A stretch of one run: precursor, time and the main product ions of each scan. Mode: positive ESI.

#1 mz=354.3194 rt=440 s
strong (>30%): 331.301 354.321
medium (5-30%): 101.057 107.964 111.121 117.069 184.129 213.200 214.207 253.110 285.265 295.277 311.268 313.267 313.290 314.305 315.314 319.310 331.366 332.289 332.320 333.312

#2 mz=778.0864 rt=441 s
strong (>30%): 693.990
medium (5-30%): 256.964 265.874 318.246 337.940 348.976 434.918 449.977 469.964 472.273 494.820 541.978 602.676 617.553 694.047 716.647 725.211 736.044

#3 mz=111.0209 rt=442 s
strong (>30%): 77.999 99.016 111.019
medium (5-30%): 82.996 88.008 97.969

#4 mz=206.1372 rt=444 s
strong (>30%): 189.112
medium (5-30%): 186.982

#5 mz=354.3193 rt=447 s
strong (>30%): 313.291 331.306 354.320
medium (5-30%): 99.063 113.079 147.085 159.117 226.093 241.222 253.292 295.280 314.281 332.304 349.315
weak (<5%): 129.073 145.105 183.157 296.283 333.305 335.161 336.205 352.126

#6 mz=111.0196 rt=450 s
strong (>30%): 84.993 87.003 90.012 111.020
medium (5-30%): 84.059

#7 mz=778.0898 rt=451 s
strong (>30%): 157.088 440.040 694.004 695.010
medium (5-30%): 208.819 243.119 273.216 291.815 299.933 368.000 381.934 386.899 515.944 561.982 694.923 716.751 717.756 721.412 727.113 730.912 736.033 737.060

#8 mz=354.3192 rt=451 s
strong (>30%): 331.304 354.321
medium (5-30%): 101.040 103.059 111.063 115.058 117.077 131.089 229.196 313.296 332.304
weak (<5%): 85.049 97.101 102.046 139.089 141.108 227.214 228.197 243.216 313.332 349.251 349.319

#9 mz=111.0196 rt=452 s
strong (>30%): 81.939 87.003 88.002 99.010 100.016 111.017

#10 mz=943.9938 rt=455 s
strong (>30%): 740.611 943.987
medium (5-30%): 267.119 390.891 430.687 708.259 743.594 822.054 896.557

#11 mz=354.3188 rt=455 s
strong (>30%): 331.301 354.318
medium (5-30%): 77.003 99.063 103.077 127.086 140.093 147.083 163.114 312.286 313.290 314.295 331.341 332.312
weak (<5%): 152.086 170.097 285.018 294.275 320.020 325.141 338.314 350.323

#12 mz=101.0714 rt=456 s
strong (>30%): 101.071
medium (5-30%): 101.297

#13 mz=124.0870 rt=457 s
strong (>30%): 124.087
weak (<5%): 116.975

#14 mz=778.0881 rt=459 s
strong (>30%): 693.997
medium (5-30%): 140.068 216.950 224.915 235.897 243.934 254.821 335.948 347.983 373.992 449.955 479.080 501.947 541.960 561.971 566.333 577.078 585.913 610.817 694.996 736.028 739.021

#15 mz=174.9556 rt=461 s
strong (>30%): 133.931
medium (5-30%): 146.124 151.941

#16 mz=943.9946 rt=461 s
strong (>30%): 226.097 228.118 375.793 451.877 501.028 537.009 548.836 696.841 728.595 739.292 752.760 858.825 880.003 905.272
medium (5-30%): 424.190 501.800

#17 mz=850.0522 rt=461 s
strong (>30%): 807.993 850.044
medium (5-30%): 227.925 309.147 348.971 359.953 422.791 451.957 480.010 481.010 543.951 563.981 643.754 675.993 676.969 787.977 793.253 794.518 809.003 810.002 811.014
weak (<5%): 567.149

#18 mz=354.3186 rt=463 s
strong (>30%): 331.302 354.318
medium (5-30%): 99.063 113.079 147.086 295.283 313.291 332.305
weak (<5%): 75.024 101.040 102.049 103.056 111.072 131.087 142.073 143.085 148.086 155.108 275.233 296.284 314.307 331.248

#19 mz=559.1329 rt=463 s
strong (>30%): 559.133
medium (5-30%): 223.058 225.066 228.042 250.998 268.976 283.049 285.014 332.314 345.014 355.060 358.072 359.678 360.069 371.112 372.107 373.103 374.101
weak (<5%): 208.027 210.028 261.874 360.032

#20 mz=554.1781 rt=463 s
strong (>30%): 223.066 281.049 299.056 355.069 371.111 372.103
medium (5-30%): 180.092 207.033 224.068 225.044 266.996 268.003 285.003 297.079 356.072 357.055 360.022 373.094 445.137 510.950 520.129 551.635

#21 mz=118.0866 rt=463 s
strong (>30%): 118.087
medium (5-30%): 118.131
weak (<5%): 118.196

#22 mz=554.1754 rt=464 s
strong (>30%): 281.046 355.064 371.095 372.098
medium (5-30%): 178.073 224.061 241.169 267.001 285.007 297.094 299.074 300.065 324.839 342.924 356.068 357.069 358.088 374.107 413.775 436.185 445.126 450.033

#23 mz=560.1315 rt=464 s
strong (>30%): 560.133
medium (5-30%): 188.071 208.826 225.044 267.998 281.846 340.807 388.696 397.757 401.744 408.995 517.237 521.662 540.321 544.037
weak (<5%): 331.128

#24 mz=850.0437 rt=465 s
strong (>30%): 808.001
medium (5-30%): 175.979 220.150 235.978 250.918 308.880 319.937 351.857 440.010 460.971 523.940 532.826 543.962 676.000 683.976 693.983 741.600 776.622 808.202 809.000 810.977 847.898

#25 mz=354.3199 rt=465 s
strong (>30%): 331.306 354.319
medium (5-30%): 313.291 332.306
weak (<5%): 91.057 99.063 117.072 125.083 129.078 130.081 131.087 139.149 147.088 149.100 169.142 221.229 267.054 295.282 298.250 314.292 333.321 336.309

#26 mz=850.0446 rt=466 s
strong (>30%): 807.998 850.043
medium (5-30%): 227.936 271.942 281.049 340.948 341.910 392.937 421.226 429.948 451.952 559.915 563.972 583.997 632.943 675.977 707.039 751.022 764.991 809.018 812.387 847.977

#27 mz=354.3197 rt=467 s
strong (>30%): 331.303 354.319
medium (5-30%): 111.063 113.080 127.092 129.077 147.087 295.280 313.296 332.307
weak (<5%): 100.075 101.041 123.118 131.090 252.281 285.254 314.284 315.297 332.929 333.305 335.283 336.302

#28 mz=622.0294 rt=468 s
strong (>30%): 622.030
medium (5-30%): 96.922 175.128 212.922 228.916 274.930 289.946 290.925 293.972 331.950 333.275 340.004 353.961 393.988 413.976 431.181 475.993 480.967 532.125 539.990 558.016 620.102

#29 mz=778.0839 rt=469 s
strong (>30%): 449.957 693.987 736.041
medium (5-30%): 226.911 260.826 321.823 355.079 409.957 427.236 427.969 467.965 479.239 561.990 693.695 693.894 695.002 696.409 722.483 732.999 734.023 775.518 778.076

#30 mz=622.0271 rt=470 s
strong (>30%): 622.034
medium (5-30%): 117.090 175.132 184.885 200.973 226.922 258.818 265.073 269.931 272.928 290.927 291.215 393.965 413.959 415.969 477.998 540.014 541.007 556.032
weak (<5%): 215.178 271.925 289.939

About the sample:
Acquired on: maXis
Run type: blank
Data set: skin swabs
Accession: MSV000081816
